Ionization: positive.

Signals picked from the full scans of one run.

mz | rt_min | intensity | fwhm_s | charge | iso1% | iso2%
111.524 | 18.14 | 8.1e0 | 6 | - | - | -
108.963 | 18.15 | 9.1e0 | 4 | - | - | -
278.912 | 18.15 | 6.1e0 | 5 | - | - | -
115.969 | 18.16 | 3.8e1 | 11 | - | - | -
140.964 | 18.16 | 2.5e1 | 10 | - | - | -
100.511 | 18.16 | 1.8e1 | 10 | - | - | -
295.888 | 18.16 | 1.1e1 | 3 | - | - | -
124.960 | 18.16 | 1.0e1 | 4 | - | - | -
451.793 | 18.16 | 8.1e0 | 3 | - | - | -
101.965 | 18.16 | 7.1e0 | 6 | - | - | -
256.900 | 18.17 | 2.5e1 | 4 | - | - | -
156.966 | 18.17 | 2.3e1 | 4 | - | - | -
149.952 | 18.17 | 1.6e1 | 7 | - | - | -
217.863 | 18.17 | 1.1e1 | 3 | - | - | -
125.970 | 18.17 | 1.0e1 | 4 | - | - | -
358.814 | 18.17 | 7.1e0 | 4 | - | - | -
296.850 | 18.19 | 5.1e0 | 3 | - | - | -
144.954 | 18.20 | 8.2e0 | 4 | - | - | -
151.949 | 18.21 | 8.1e0 | 10 | - | - | -
274.875 | 18.21 | 6.1e0 | 4 | - | - | -
165.991 | 18.21 | 5.1e0 | 3 | - | - | -
145.931 | 18.22 | 2.6e1 | 5 | - | - | -
117.940 | 18.22 | 2.4e1 | 3 | - | - | -
127.973 | 18.22 | 4.1e0 | 4 | - | - | -
248.866 | 18.23 | 9.1e0 | 3 | - | - | -
109.026 | 18.24 | 8.1e0 | 4 | - | - | -
272.903 | 18.24 | 7.1e0 | 3 | - | - | -
127.460 | 18.24 | 3.1e0 | 3 | - | - | -
304.893 | 18.25 | 2.1e1 | 4 | - | - | -
129.955 | 18.25 | 1.2e1 | 4 | - | - | -
142.834 | 18.25 | 4.1e0 | 4 | - | - | -
129.040 | 18.25 | 3.0e0 | 5 | - | - | -
361.797 | 18.27 | 1.2e1 | 4 | - | - | -
108.963 | 18.27 | 9.1e0 | 7 | - | - | -
407.791 | 18.27 | 6.1e0 | 4 | - | - | -
110.520 | 18.27 | 5.1e0 | 3 | - | - | -
107.974 | 18.27 | 3.0e0 | 3 | - | - | -
156.966 | 18.27 | 2.0e1 | 4 | - | - | -
163.940 | 18.27 | 8.1e0 | 5 | - | - | -
318.793 | 18.28 | 1.4e1 | 4 | - | - | -
117.939 | 18.29 | 2.9e1 | 3 | - | - | -
235.867 | 18.29 | 1.2e1 | 5 | - | - | -
135.945 | 18.29 | 9.1e0 | 4 | - | - | -
126.954 | 18.29 | 8.5e0 | 5 | - | - | -
158.004 | 18.30 | 1.1e1 | 5 | - | - | -
218.867 | 18.31 | 8.1e0 | 4 | - | - | -
100.515 | 18.32 | 1.4e1 | 5 | - | - | -
127.961 | 18.32 | 3.0e0 | 4 | - | - | -
143.961 | 18.32 | 4.1e1 | 9 | - | - | -
294.844 | 18.32 | 4.5e0 | 6 | - | - | -
112.962 | 18.33 | 1.8e1 | 5 | - | - | -
291.855 | 18.33 | 9.7e0 | 4 | - | - | -
137.961 | 18.33 | 5.1e0 | 4 | - | - | -
114.970 | 18.34 | 3.6e1 | 8 | - | - | -
193.924 | 18.34 | 1.2e1 | 3 | - | - | -
285.897 | 18.34 | 1.1e1 | 3 | - | - | -
138.974 | 18.34 | 8.1e0 | 4 | - | - | -
316.799 | 18.34 | 3.0e0 | 5 | - | - | -
156.968 | 18.35 | 1.8e1 | 5 | - | - | -
124.960 | 18.35 | 6.1e0 | 4 | - | - | -
109.969 | 18.35 | 3.0e0 | 3 | - | - | -
409.782 | 18.36 | 1.3e1 | 3 | - | - | -
365.802 | 18.36 | 5.1e0 | 5 | - | - | -
241.889 | 18.37 | 2.1e1 | 6 | - | - | -
111.022 | 18.37 | 1.5e1 | 3 | - | - | -
163.946 | 18.37 | 1.0e1 | 5 | - | - | -
274.874 | 18.38 | 9.1e0 | 6 | - | - | -
125.965 | 18.38 | 6.8e0 | 7 | - | - | -
139.023 | 18.38 | 5.1e0 | 4 | - | - | -
100.930 | 18.38 | 5.6e0 | 2 | - | - | -
305.902 | 18.40 | 5.1e0 | 5 | - | - | -
144.932 | 18.40 | 4.1e0 | 3 | - | - | -
154.993 | 18.41 | 2.6e1 | 4 | - | - | -
451.793 | 18.41 | 8.1e0 | 4 | - | - | -
102.095 | 18.41 | 7.1e0 | 4 | - | - | -
239.889 | 18.42 | 6.1e0 | 5 | - | - | -
287.894 | 18.43 | 2.4e1 | 4 | - | - | -
100.511 | 18.43 | 8.1e0 | 7 | - | - | -
145.933 | 18.43 | 2.8e1 | 5 | - | - | -
171.997 | 18.43 | 1.2e1 | 5 | - | - | -
131.927 | 18.43 | 6.1e0 | 4 | - | - | -
151.948 | 18.43 | 4.1e0 | 5 | - | - | -
135.948 | 18.44 | 1.6e1 | 6 | - | - | -
363.796 | 18.45 | 1.6e1 | 5 | - | - | -
163.941 | 18.45 | 1.2e1 | 7 | - | - | -
275.889 | 18.45 | 1.1e1 | 5 | - | - | -
160.968 | 18.45 | 6.1e0 | 5 | - | - | -
185.991 | 18.45 | 6.1e0 | 4 | - | - | -
154.999 | 18.46 | 2.2e1 | 5 | - | - | -
116.972 | 18.46 | 5.1e0 | 7 | - | - | -
401.782 | 18.46 | 3.0e0 | 4 | - | - | -
105.963 | 18.47 | 5.1e0 | 5 | - | - | -
408.784 | 18.48 | 2.9e1 | 4 | - | - | -
118.945 | 18.48 | 2.4e1 | 9 | - | - | -
102.020 | 18.48 | 6.1e0 | 5 | - | - | -
140.993 | 18.49 | 9.9e0 | 5 | - | - | -
131.980 | 18.49 | 8.1e0 | 4 | - | - | -
406.804 | 18.50 | 6.1e0 | 4 | - | - | -
176.981 | 18.50 | 5.1e0 | 4 | - | - | -
114.969 | 18.51 | 2.6e1 | 5 | - | - | -
